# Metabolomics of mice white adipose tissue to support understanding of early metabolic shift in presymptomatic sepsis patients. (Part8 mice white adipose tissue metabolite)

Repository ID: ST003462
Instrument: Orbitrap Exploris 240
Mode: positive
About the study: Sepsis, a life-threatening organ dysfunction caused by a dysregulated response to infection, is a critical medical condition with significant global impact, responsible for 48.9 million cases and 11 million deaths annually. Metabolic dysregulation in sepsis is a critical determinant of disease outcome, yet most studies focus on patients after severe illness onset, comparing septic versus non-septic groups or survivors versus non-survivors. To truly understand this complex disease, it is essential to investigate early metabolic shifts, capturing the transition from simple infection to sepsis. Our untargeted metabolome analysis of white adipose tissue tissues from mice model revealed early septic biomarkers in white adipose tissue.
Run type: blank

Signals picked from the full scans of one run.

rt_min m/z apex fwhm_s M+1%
6.61 225.160 2.8e5 3 -
6.61 782.106 1.2e5 3 -
6.61 782.218 1.1e5 3 -
6.61 312.165 7.5e4 3 -
6.61 84.081 3.1e4 72 -
6.63 187.096 3.0e5 3 -
6.63 111.080 1.5e5 27 -
6.63 363.249 1.1e5 3 -
6.63 204.123 8.8e4 5 -
6.63 209.078 8.6e4 3 -
6.63 99.080 8.0e4 19 -
6.63 168.066 4.9e4 7 -
6.63 172.141 2.5e4 7 -
6.64 358.244 1.2e5 3 -
6.64 462.291 1.2e5 4 -
6.64 314.175 1.2e5 4 -
6.64 548.291 1.1e5 3 -
6.64 136.076 7.9e4 6 -
6.64 151.075 6.7e4 19 -
6.64 260.149 2.9e4 17 -
6.64 300.290 2.8e4 66 -
6.64 232.154 2.7e4 3 -
6.65 334.223 3.8e5 3 18
6.65 262.165 3.4e5 3 -
6.65 114.066 7.7e4 27 -
6.65 253.068 7.1e4 22 -
6.65 284.147 5.8e4 3 -
6.65 243.122 5.5e4 32 -
6.65 201.123 3.2e4 62 -
6.66 350.254 1.4e5 3 -
6.66 212.118 1.4e5 3 -
6.66 152.071 4.7e4 70 -
6.66 296.899 3.5e4 70 -
6.67 534.312 2.8e5 3 -
6.67 160.133 1.6e5 3 -
6.67 142.123 1.3e5 3 -
6.67 244.154 8.3e4 5 -
6.67 97.101 8.0e4 5 -
6.67 238.099 6.8e4 6 -
6.67 132.102 5.5e4 80 -
6.67 189.112 5.3e4 7 -
6.67 386.239 4.1e4 3 -
6.67 376.820 3.6e4 50 -
6.67 140.107 3.2e4 4 -
6.68 198.160 2.7e5 3 -
6.68 199.126 1.7e5 20 -
6.68 253.116 1.5e5 3 -
6.68 186.112 1.2e5 4 -
6.68 213.160 8.2e4 52 -
6.68 231.134 5.7e4 5 -
6.68 134.997 4.2e4 63 -
6.69 416.249 2.5e5 3 -
6.69 248.113 6.9e4 22 -
6.69 162.055 3.9e4 5 -
6.69 145.967 3.6e4 70 -
6.69 98.096 3.5e4 51 -
6.69 230.890 3.1e4 38 -
6.69 365.105 2.9e4 31 -
6.69 181.116 2.8e4 10 -
6.69 336.931 2.6e4 19 -
6.71 267.180 3.7e5 5 11
6.71 165.091 2.1e5 6 -
6.71 506.317 1.2e5 3 -
6.71 144.102 5.7e4 48 -
6.71 253.105 3.5e4 5 -
6.71 317.121 3.5e4 9 -
6.71 256.154 3.1e4 3 -
6.72 148.039 1.2e5 5 -
6.72 139.112 6.7e4 12 -
6.72 207.099 6.0e4 8 -
6.72 170.021 5.2e4 3 -
6.72 85.028 3.4e4 33 -
6.72 472.781 3.2e4 47 -
6.72 600.698 2.8e4 10 -
6.73 129.091 1.3e5 4 -
6.73 149.096 6.6e4 13 -
6.73 280.139 4.3e4 12 -
6.74 306.191 4.0e5 3 -
6.74 227.022 2.1e5 4 -
6.74 578.338 2.0e5 3 -
6.74 121.101 7.8e4 12 -
6.74 70.065 5.4e4 72 -
6.74 267.015 4.7e4 4 -
6.74 229.106 4.2e4 14 -
6.74 285.094 3.6e4 14 -
6.75 310.150 4.1e5 5 -
6.75 123.117 3.6e5 3 -
6.75 209.115 2.7e5 3 -
6.75 107.086 2.6e5 6 -
6.75 143.107 2.5e5 25 -
6.75 194.025 1.2e5 4 -
6.75 271.115 7.6e4 11 -
6.75 248.900 7.1e4 79 -
6.75 223.094 6.8e4 16 -
6.75 169.133 6.6e4 4 -
6.75 88.039 4.7e4 80 -
6.75 150.112 3.7e4 51 -
6.76 460.275 2.8e5 3 -
6.76 708.106 7.4e4 9 -
6.76 190.077 6.6e4 42 -
6.76 431.777 4.5e4 77 -
6.76 158.154 3.7e4 78 -
6.77 233.102 4.4e5 5 -
6.77 293.123 2.6e5 5 -
6.77 550.343 9.9e4 3 -
6.77 331.079 7.6e4 5 -
6.77 324.165 7.3e4 5 -
6.77 111.055 3.7e4 153 -
6.77 277.201 3.4e4 78 -
6.78 117.091 2.2e5 8 -
6.78 173.081 1.1e5 3 -
6.78 402.270 1.0e5 7 -
6.78 798.449 6.7e4 3 -
6.78 91.054 6.5e4 7 -
6.78 105.070 5.6e4 3 -
6.78 163.112 4.8e4 9 -
6.80 215.125 2.9e5 5 -
6.80 106.086 4.4e4 66 -
6.81 88.022 2.2e5 3 -
6.81 328.233 1.7e5 5 -
6.81 311.206 1.6e5 4 -
6.81 400.218 8.9e4 3 -
6.81 139.123 8.4e4 3 -
6.81 175.133 3.8e4 5 -
6.82 188.093 2.5e5 4 -
6.82 127.075 1.5e5 24 -
6.82 131.052 1.0e5 3 -
6.82 211.094 6.7e4 40 -
6.82 283.152 6.0e4 4 -
6.82 192.102 4.1e4 4 -
6.83 304.696 2.3e5 3 -
6.83 504.302 1.9e5 3 -
6.83 296.183 1.7e5 3 -
6.83 350.217 1.6e5 3 -
6.83 143.070 1.5e5 4 -
6.83 333.699 1.2e5 3 -
6.83 201.112 5.9e4 11 -
6.84 153.091 3.1e5 7 -
6.84 125.096 2.6e5 21 -
6.84 202.144 2.5e5 4 -
6.84 152.107 2.4e5 4 -
6.84 135.080 1.8e5 3 -
6.84 142.123 1.6e5 4 -
6.84 203.128 1.1e5 4 -
6.84 184.133 8.2e4 9 -
6.84 342.212 7.4e4 3 -
6.84 95.049 3.9e4 49 -
6.84 133.962 3.8e4 5 -
6.85 232.154 3.2e5 3 -
6.85 214.144 1.8e5 3 -
6.85 154.123 1.3e5 5 -
6.85 159.102 1.0e5 4 -
6.85 182.118 9.6e4 4 -
6.85 446.296 9.1e4 5 -
6.85 231.123 8.2e4 3 -
6.85 254.138 5.9e4 4 -
6.85 134.959 5.4e4 32 -
6.85 241.143 4.0e4 5 -
6.86 119.086 7.7e4 3 -
6.86 67.054 5.7e4 5 -
6.86 378.813 5.3e4 40 -
6.86 129.052 5.3e4 24 -
6.87 326.709 4.3e5 3 -
6.87 109.101 4.2e5 7 -
6.87 187.133 1.7e5 5 -
6.87 364.225 1.5e5 3 -
6.87 210.089 1.4e5 3 -
6.87 255.120 1.0e5 6 -
6.87 287.149 9.9e4 25 -
6.87 242.115 7.7e4 3 -
6.87 198.185 6.5e4 159 -
6.87 229.107 5.8e4 3 -
6.88 335.223 2.4e5 3 -
6.88 372.259 1.7e5 5 -
6.91 140.107 4.3e5 3 -
6.91 283.106 2.5e5 3 -
6.91 127.112 1.6e5 4 -
6.92 357.236 4.1e5 3 -
6.92 237.170 1.2e5 9 -
6.92 215.093 1.0e5 192 -
6.92 713.028 9.8e4 3 -
6.92 668.529 7.5e4 8 -
6.92 444.807 7.0e4 40 -
6.93 72.081 1.3e5 47 -
6.93 83.085 9.6e4 38 -
6.93 691.253 9.4e4 5 -
6.93 175.036 6.2e4 341 -
6.94 87.044 1.2e5 31 -
6.94 680.786 8.9e4 4 -
6.94 129.052 7.2e4 11 -
6.95 294.179 4.2e5 3 -
6.95 370.736 4.1e5 2 37
6.95 272.197 3.0e5 3 -
6.95 199.180 2.6e5 40 -
6.95 298.163 2.5e5 3 -
6.95 201.112 2.1e5 3 -
6.95 416.285 1.3e5 3 -
6.96 182.190 3.7e5 2 -
6.96 115.075 3.7e5 3 -
6.96 199.094 1.7e5 3 -
